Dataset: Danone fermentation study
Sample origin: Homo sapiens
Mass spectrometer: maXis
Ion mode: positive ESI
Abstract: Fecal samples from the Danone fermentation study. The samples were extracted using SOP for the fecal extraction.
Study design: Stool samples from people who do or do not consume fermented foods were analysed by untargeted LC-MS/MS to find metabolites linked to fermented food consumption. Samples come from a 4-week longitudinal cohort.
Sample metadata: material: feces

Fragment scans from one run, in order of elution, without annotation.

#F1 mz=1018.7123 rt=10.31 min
moz: [87.044, 99.081, 447.296, 505.334, 563.378, 621.419, 679.465, 737.505, 795.542, 853.589, 911.631, 912.634, 969.667, 995.179, 995.690, 1015.204, 1015.702, 1016.227, 1016.735, 1016.840, 1017.163, 1018.710]
abundance: [2, 1, 1, 1, 1, 2, 2, 4, 3, 3, 2, 2, 2, 2, 2, 3, 4, 14, 17, 1, 1, 100]

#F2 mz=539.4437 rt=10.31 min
moz: [89.062, 211.148, 234.088, 281.297, 282.279, 282.808, 283.281, 299.304, 322.131, 409.351, 495.400, 508.271, 517.769, 523.456, 524.434, 536.570, 536.610, 537.261, 537.339, 537.535, 537.627, 539.443]
abundance: [7, 7, 7, 31, 84, 8, 29, 11, 6, 6, 9, 6, 8, 17, 8, 8, 21, 8, 11, 43, 7, 100]

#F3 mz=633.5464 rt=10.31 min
moz: [87.045, 101.073, 206.114, 241.104, 243.132, 283.262, 293.310, 297.302, 298.958, 310.319, 417.215, 464.249, 469.174, 533.304, 535.488, 620.330, 629.779, 630.555, 631.386, 631.416, 631.548, 633.543]
abundance: [3, 2, 3, 2, 2, 3, 3, 2, 2, 3, 2, 2, 2, 2, 2, 2, 2, 2, 5, 9, 2, 100]

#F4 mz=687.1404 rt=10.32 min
moz: [117.092, 175.131, 186.125, 233.174, 247.830, 267.177, 305.872, 344.901, 389.252, 409.269, 447.297, 496.335, 563.373, 621.414, 679.460, 680.472, 685.155, 685.438, 687.139]
abundance: [4, 2, 3, 2, 2, 2, 2, 2, 2, 2, 3, 2, 2, 2, 3, 2, 5, 81, 100]

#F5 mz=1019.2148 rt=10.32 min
moz: [87.045, 99.083, 175.131, 389.256, 447.295, 505.340, 563.382, 621.421, 679.458, 737.510, 738.507, 795.540, 796.553, 853.587, 995.185, 1015.199, 1015.705, 1016.232, 1016.735, 1017.236, 1017.688, 1019.211]
abundance: [2, 1, 1, 1, 2, 2, 2, 2, 2, 2, 1, 2, 2, 2, 1, 2, 2, 11, 12, 7, 14, 100]

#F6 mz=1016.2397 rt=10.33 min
moz: [87.043, 117.090, 447.290, 505.329, 506.337, 563.376, 621.425, 622.425, 679.470, 680.461, 737.502, 738.500, 795.546, 796.548, 853.585, 854.594, 911.627, 994.687, 995.707, 1013.757, 1014.253, 1016.236]
abundance: [36, 15, 11, 15, 8, 19, 14, 9, 33, 15, 32, 15, 40, 11, 31, 15, 15, 11, 10, 14, 17, 100]

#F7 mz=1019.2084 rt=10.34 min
moz: [87.045, 99.079, 117.090, 186.123, 389.253, 505.335, 563.376, 621.419, 679.461, 737.497, 795.549, 853.587, 854.585, 911.624, 969.678, 1015.204, 1015.705, 1016.228, 1016.732, 1017.236, 1017.688, 1019.211]
abundance: [1, 1, 2, 1, 2, 2, 2, 2, 2, 2, 3, 1, 1, 1, 2, 2, 4, 14, 17, 10, 11, 100]

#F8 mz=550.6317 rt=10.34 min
moz: [90.979, 142.941, 169.182, 200.962, 210.060, 238.123, 296.327, 298.346, 299.348, 300.319, 420.062, 452.405, 505.982, 509.000, 511.135, 511.297, 524.932, 535.382, 547.358, 548.355, 548.618, 550.627]
abundance: [1, 3, 1, 2, 1, 1, 2, 10, 4, 1, 1, 2, 1, 2, 1, 1, 1, 1, 3, 1, 1, 100]

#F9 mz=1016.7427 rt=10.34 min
moz: [87.043, 99.080, 117.090, 175.137, 233.174, 447.295, 505.341, 563.383, 621.416, 679.461, 737.502, 738.501, 795.539, 796.549, 853.587, 911.640, 969.683, 995.174, 1013.747, 1014.247, 1015.197, 1016.732]
abundance: [14, 14, 14, 16, 9, 17, 15, 16, 24, 26, 29, 10, 24, 10, 20, 14, 9, 13, 12, 12, 16, 100]

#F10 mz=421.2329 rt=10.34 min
moz: [95.088, 107.068, 132.990, 149.987, 161.064, 171.146, 180.990, 203.036, 216.917, 221.059, 223.119, 235.094, 237.107, 321.133, 337.111, 345.662, 361.200, 375.032, 380.975, 382.412, 419.274, 421.236]
abundance: [8, 8, 8, 10, 8, 8, 10, 8, 8, 8, 8, 8, 9, 12, 8, 8, 9, 8, 8, 8, 19, 100]

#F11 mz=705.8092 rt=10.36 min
moz: [87.042, 117.092, 133.087, 165.091, 175.097, 186.127, 283.264, 365.137, 366.137, 447.291, 579.989, 603.414, 620.413, 686.792, 687.138, 687.486, 692.449, 702.547, 702.598, 703.588, 704.165, 705.811]
abundance: [20, 14, 10, 9, 9, 12, 15, 100, 14, 9, 9, 10, 9, 34, 34, 13, 11, 10, 9, 28, 17, 63]

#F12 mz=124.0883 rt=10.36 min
moz: [83.063, 84.045, 115.963, 116.973, 124.087]
abundance: [4, 2, 1, 2, 100]
